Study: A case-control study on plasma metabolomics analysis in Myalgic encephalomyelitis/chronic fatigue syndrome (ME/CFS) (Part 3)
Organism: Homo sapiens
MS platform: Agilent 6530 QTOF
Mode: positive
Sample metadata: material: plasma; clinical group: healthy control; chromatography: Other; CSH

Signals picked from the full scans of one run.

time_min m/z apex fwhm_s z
1.69 281.248 2.4e3 3 -
1.70 222.115 3.1e3 7 -
1.70 168.119 2.3e3 4 -
1.71 167.014 2.7e3 20 -
1.72 200.076 5.5e3 10 -
1.72 242.120 4.5e3 13 -
1.72 276.197 3.3e3 13 -
1.73 214.090 3.7e3 10 -
1.73 551.926 2.9e3 35 -
1.73 125.088 6.5e3 6 -
1.75 370.295 3.1e3 2 -
1.76 482.360 9.5e3 5 1
1.76 426.200 2.8e3 16 -
1.76 383.326 2.4e3 8 -
1.77 241.220 5.8e3 23 1
1.77 559.953 2.7e3 3 1
1.78 299.253 3.4e3 4 -
1.78 231.138 2.3e3 2 -
1.78 146.979 2.7e3 7 -
1.79 346.242 3.8e3 2 -
1.79 380.280 3.6e3 10 -
1.79 240.227 3.2e3 14 -
1.79 347.246 2.9e3 2 -
1.80 284.329 8.5e3 5 -
1.80 253.235 4.7e3 3 -
1.80 246.243 2.6e3 7 -
1.80 440.216 2.4e3 7 -
1.81 214.094 3.3e3 3 -
1.82 195.123 8.2e3 2 -
1.82 548.369 4.3e3 4 1
1.83 300.146 1.0e4 33 -
1.83 367.267 3.9e3 19 -
1.84 695.161 5.3e3 3 1
1.84 616.314 3.6e3 5 -
1.84 140.078 3.4e3 7 -
1.84 167.103 2.5e3 9 -
1.85 275.276 6.6e3 128 -
1.85 532.339 5.3e3 4 -
1.85 280.165 4.3e3 3 -
1.85 693.178 2.9e3 3 -
1.85 533.903 2.4e3 5 1
1.86 599.243 9.3e3 4 1
1.86 301.143 6.4e3 21 -
1.86 635.221 2.4e3 5 -
1.87 125.094 6.9e3 3 -
1.87 402.355 6.5e3 3 1
1.87 496.343 6.5e3 5 -
1.87 205.188 3.4e3 5 -
1.87 146.154 2.4e3 17 -
1.88 138.125 4.4e3 16 -
1.88 139.121 4.0e3 7 -
1.88 304.298 3.5e3 6 -
1.88 146.981 2.5e3 9 -
1.88 226.210 6.7e3 36 -
1.89 258.099 4.9e3 16 -
1.89 331.282 4.7e3 13 -
1.89 228.105 4.3e3 15 -
1.90 380.276 3.8e3 7 -
1.90 139.050 2.3e3 5 -
1.90 298.343 2.3e3 5 -
1.91 200.075 6.1e3 30 -
1.91 228.206 3.8e3 12 -
1.91 162.118 3.6e3 19 -
1.91 240.224 2.5e3 7 -
1.92 250.987 6.7e3 22 -
1.92 508.374 6.6e3 4 1
1.92 242.123 3.5e3 7 -
1.93 380.282 2.6e3 3 -
1.93 133.142 2.5e3 6 -
1.93 228.108 3.9e3 3 -
1.94 468.386 4.1e3 4 -
1.94 152.050 3.1e3 5 -
1.95 326.378 2.8e3 3 -
1.96 424.361 5.1e3 2 -
1.96 336.317 3.0e3 4 -
1.96 383.318 2.8e3 8 -
1.97 228.103 3.9e3 5 -
1.97 411.187 2.3e3 8 -
1.98 138.122 3.6e3 3 -
1.98 136.068 3.0e3 9 -
1.98 205.187 2.6e3 10 -
1.98 146.979 2.3e3 14 -
1.99 280.162 6.6e3 18 -
1.99 453.231 3.4e3 12 -
1.99 346.292 3.4e3 3 -
1.99 324.202 2.5e3 7 -
2.00 125.094 6.3e3 9 -
2.00 239.147 3.1e3 6 -
2.01 255.233 4.4e3 20 -
2.01 222.111 2.7e3 5 -
2.01 140.078 2.5e3 9 -
2.02 253.237 6.9e3 16 -
2.02 258.102 4.5e3 6 -
2.02 566.945 3.7e3 6 -
2.02 559.949 3.5e3 29 -
2.02 348.307 3.3e3 14 -
2.03 420.311 3.9e3 4 -
2.04 130.099 3.0e3 3 -
2.05 162.116 3.7e3 11 -
2.05 246.241 3.4e3 9 -
2.06 547.928 5.6e3 10 -
2.07 165.113 5.1e3 81 -
2.07 300.285 4.9e3 6 -
2.07 338.094 3.6e3 11 -
2.07 228.106 3.2e3 6 -
2.07 240.225 2.7e3 11 -
2.08 166.101 6.5e3 12 -
2.08 303.307 5.3e3 48 -
2.08 242.120 5.0e3 7 -
2.08 783.497 2.5e3 12 -
2.09 383.320 2.5e3 3 -
2.09 267.253 2.4e3 6 -
2.10 224.132 2.7e3 5 -
2.11 426.198 2.8e3 29 -
2.11 290.266 2.5e3 8 -
2.12 380.278 4.4e3 18 -
2.12 355.283 4.2e3 2 -
2.12 255.230 3.4e3 4 -
2.12 218.124 3.4e3 14 -
2.12 214.088 3.3e3 4 -
2.12 544.368 3.0e3 5 1
2.12 350.304 1.0e4 18 -
2.12 253.239 4.7e3 11 -
2.12 270.021 2.7e3 24 -
2.12 246.237 2.6e3 3 -
2.13 205.190 3.2e3 4 -
2.13 430.383 2.3e3 10 -
2.14 396.312 3.6e3 3 -
2.14 197.174 3.2e3 12 -
2.14 231.142 2.3e3 3 -
2.16 331.281 5.5e3 7 -
2.16 168.117 3.3e3 4 -
2.17 276.195 3.4e3 24 -
2.17 218.120 3.0e3 4 -
2.17 351.307 3.0e3 7 -
2.17 222.114 2.5e3 3 -
2.18 139.118 4.7e3 5 -
2.18 151.096 4.4e3 25 -
2.18 301.289 2.4e3 8 -
2.19 323.196 7.0e3 18 -
2.19 135.082 5.0e3 39 -
2.19 255.235 3.5e3 8 -
2.20 139.122 4.8e3 18 -
2.20 228.206 4.0e3 13 -
2.20 272.260 3.5e3 5 -
2.20 391.282 3.3e3 17 -
2.21 283.264 3.4e3 3 -
2.22 377.266 6.1e3 3 -
2.22 399.319 4.6e3 3 -
2.22 442.388 4.2e3 3 -
2.22 239.149 3.5e3 14 -
2.22 133.141 3.3e3 6 -
2.22 146.152 2.5e3 3 -
2.23 456.401 6.4e3 3 1
2.23 253.236 5.5e3 6 -
2.23 428.370 2.5e3 6 -
2.24 350.251 5.0e3 4 -
2.24 205.187 4.3e3 9 -
2.24 162.120 4.2e3 4 -
2.24 551.928 3.1e3 20 -
2.24 302.144 2.5e3 9 -
2.25 138.121 3.5e3 4 -
2.25 604.314 3.5e3 5 1
2.25 568.342 3.1e3 6 -
2.26 630.328 5.6e3 6 -
2.26 838.635 4.1e3 3 1
2.26 547.354 3.9e3 6 -
2.26 582.426 2.9e3 2 -
2.27 125.093 7.0e3 7 -
2.27 990.210 6.6e3 4 1
2.27 1026.184 6.0e3 3 1
2.27 707.195 5.3e3 5 1
2.27 649.237 4.6e3 5 -
2.27 120.090 2.8e3 5 -
2.27 217.107 2.8e3 8 -
2.27 176.137 2.7e3 2 -
2.27 267.255 2.6e3 4 -
2.27 518.887 2.4e3 8 -
2.27 219.204 2.3e3 8 -
2.27 709.192 6.1e3 4 -
2.27 523.882 5.9e3 16 -
2.27 924.016 3.5e3 80 -
2.27 544.920 3.0e3 11 -
2.27 246.242 2.8e3 18 -
2.27 242.224 2.8e3 3 -
2.27 224.126 2.7e3 16 -
2.28 300.146 8.3e3 23 -
2.28 123.087 2.9e3 4 -
2.29 242.120 5.6e3 26 -
2.30 200.075 4.9e3 9 -
2.30 283.261 3.8e3 19 -
2.30 508.864 2.4e3 18 -
2.31 482.326 6.2e3 4 -
2.31 138.124 4.4e3 6 -
2.31 218.123 3.0e3 11 -
2.31 548.921 3.0e3 13 -
2.34 228.207 3.7e3 3 -
2.34 348.305 2.9e3 3 -
2.34 383.322 2.3e3 6 -
2.35 387.277 8.3e3 3 -
